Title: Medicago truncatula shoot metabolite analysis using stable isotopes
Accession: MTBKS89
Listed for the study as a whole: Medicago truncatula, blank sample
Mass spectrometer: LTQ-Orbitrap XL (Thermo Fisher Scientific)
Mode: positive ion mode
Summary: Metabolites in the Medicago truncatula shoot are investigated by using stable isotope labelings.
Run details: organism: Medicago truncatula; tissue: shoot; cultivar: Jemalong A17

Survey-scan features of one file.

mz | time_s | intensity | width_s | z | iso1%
334.110 | 2297 | 1.9e5 | 11 | - | -
329.094 | 2297 | 1.7e5 | 13 | - | -
432.239 | 2301 | 2.5e5 | 15 | 1 | 25
412.234 | 2318 | 2.0e5 | 11 | 1 | 21
464.286 | 2320 | 1.2e5 | 242 | 1 | 26
102.034 | 2351 | 2.0e5 | 678 | - | -
404.320 | 2353 | 1.9e5 | 305 | - | -
199.181 | 2380 | 1.2e5 | 14 | 1 | 9
480.281 | 2393 | 2.0e5 | 18 | 1 | 22
406.244 | 2427 | 1.4e5 | 16 | 1 | 18
634.528 | 2429 | 1.8e5 | 12 | - | -
633.525 | 2429 | 1.8e5 | 12 | - | -
635.532 | 2429 | 1.5e5 | 12 | - | -
632.521 | 2429 | 1.5e5 | 12 | - | -
332.332 | 2430 | 2.4e5 | 10 | 1 | 23
343.267 | 2432 | 2.5e5 | 90 | 1 | 22
540.399 | 2436 | 3.2e5 | 14 | - | -
541.402 | 2436 | 3.0e5 | 14 | - | -
539.396 | 2436 | 2.7e5 | 14 | - | -
538.392 | 2436 | 2.5e5 | 14 | - | -
537.389 | 2436 | 2.3e5 | 14 | - | -
542.406 | 2436 | 2.3e5 | 14 | 1 | 52
536.385 | 2436 | 2.1e5 | 14 | - | -
288.254 | 2436 | 2.0e5 | 12 | 1 | 22
535.382 | 2436 | 1.5e5 | 14 | - | -
498.361 | 2440 | 5.7e5 | 12 | - | -
499.364 | 2440 | 5.3e5 | 14 | - | -
497.357 | 2440 | 4.8e5 | 12 | - | -
500.368 | 2440 | 3.7e5 | 12 | 1 | 33
496.354 | 2440 | 3.0e5 | 12 | - | -
495.351 | 2440 | 1.7e5 | 12 | - | -
521.392 | 2465 | 3.7e5 | 11 | - | -
520.389 | 2465 | 3.6e5 | 11 | - | -
522.396 | 2465 | 3.1e5 | 11 | 1 | 55
556.429 | 2465 | 2.9e5 | 11 | - | -
519.386 | 2465 | 2.6e5 | 11 | - | -
555.426 | 2465 | 2.5e5 | 11 | - | -
557.433 | 2465 | 2.2e5 | 11 | 1 | 54
554.423 | 2465 | 1.8e5 | 11 | - | -
518.382 | 2465 | 1.6e5 | 11 | - | -
372.333 | 2465 | 1.5e5 | 10 | - | -
561.385 | 2465 | 1.3e5 | 11 | - | -
560.381 | 2465 | 1.3e5 | 11 | - | -
553.420 | 2465 | 1.2e5 | 11 | - | -
371.330 | 2465 | 1.2e5 | 11 | - | -
358.368 | 2471 | 6.6e5 | 9 | 1 | 23
498.361 | 2486 | 2.3e5 | 13 | - | -
499.364 | 2486 | 2.3e5 | 13 | - | -
497.357 | 2486 | 2.2e5 | 13 | - | -
500.367 | 2486 | 1.5e5 | 13 | 1 | 35
496.354 | 2486 | 1.4e5 | 13 | - | -
539.396 | 2488 | 1.6e5 | 17 | - | -
541.402 | 2490 | 2.0e5 | 15 | - | -
540.399 | 2490 | 1.9e5 | 15 | - | -
538.392 | 2490 | 1.6e5 | 15 | - | -
542.406 | 2490 | 1.4e5 | 15 | 1 | 54
537.389 | 2490 | 1.3e5 | 15 | - | -
536.385 | 2490 | 1.2e5 | 15 | - | -
737.496 | 2494 | 3.7e5 | 135 | 1 | 23
326.379 | 2499 | 5.2e5 | 9 | 1 | 20
556.430 | 2501 | 1.4e5 | 11 | - | -
555.426 | 2501 | 1.3e5 | 11 | - | -
371.330 | 2501 | 1.2e5 | 11 | - | -
170.097 | 2523 | 4.4e5 | 13 | 1 | 15
222.179 | 2527 | 3.5e5 | 13 | - | -
223.182 | 2527 | 3.4e5 | 13 | - | -
221.176 | 2527 | 2.4e5 | 13 | - | -
224.186 | 2527 | 1.9e5 | 13 | - | -
213.149 | 2529 | 1.6e5 | 13 | 1 | 24
220.172 | 2529 | 1.3e5 | 13 | - | -
341.251 | 2538 | 2.0e5 | 279 | 1 | 21
440.229 | 2538 | 1.4e5 | 13 | 1 | 26
617.530 | 2541 | 4.3e5 | 13 | - | -
618.533 | 2541 | 4.2e5 | 13 | - | -
619.537 | 2541 | 3.7e5 | 13 | 1 | 62
616.527 | 2541 | 3.7e5 | 13 | - | -
615.523 | 2541 | 2.9e5 | 13 | - | -
540.427 | 2541 | 2.1e5 | 9 | 1 | 34
614.520 | 2541 | 2.0e5 | 11 | - | -
613.516 | 2541 | 1.3e5 | 13 | - | -
520.356 | 2543 | 2.5e5 | 69 | 1 | 32
103.050 | 2556 | 1.2e5 | 956 | - | -
398.763 | 2561 | 1.9e5 | 406 | - | -
450.205 | 2586 | 1.3e5 | 9 | 1 | 29
281.157 | 2588 | 1.4e5 | 12 | 1 | 15
410.763 | 2593 | 1.4e5 | 334 | - | -
414.228 | 2600 | 1.2e5 | 10 | 1 | 27
836.538 | 2634 | 1.6e5 | 471 | - | -
473.358 | 2641 | 3.6e5 | 14 | - | -
472.354 | 2643 | 4.0e5 | 14 | - | -
471.351 | 2643 | 2.9e5 | 14 | - | -
474.361 | 2643 | 2.6e5 | 14 | 1 | 38
470.347 | 2643 | 1.9e5 | 14 | - | -
469.344 | 2643 | 1.2e5 | 14 | - | -
200.201 | 2655 | 1.3e5 | 12 | 1 | 15
749.534 | 2660 | 1.9e5 | 428 | - | -
852.562 | 2660 | 1.5e5 | 501 | 1 | 46
543.418 | 2672 | 3.8e5 | 19 | - | -
541.411 | 2672 | 3.3e5 | 21 | - | -
537.398 | 2672 | 1.3e5 | 19 | - | -
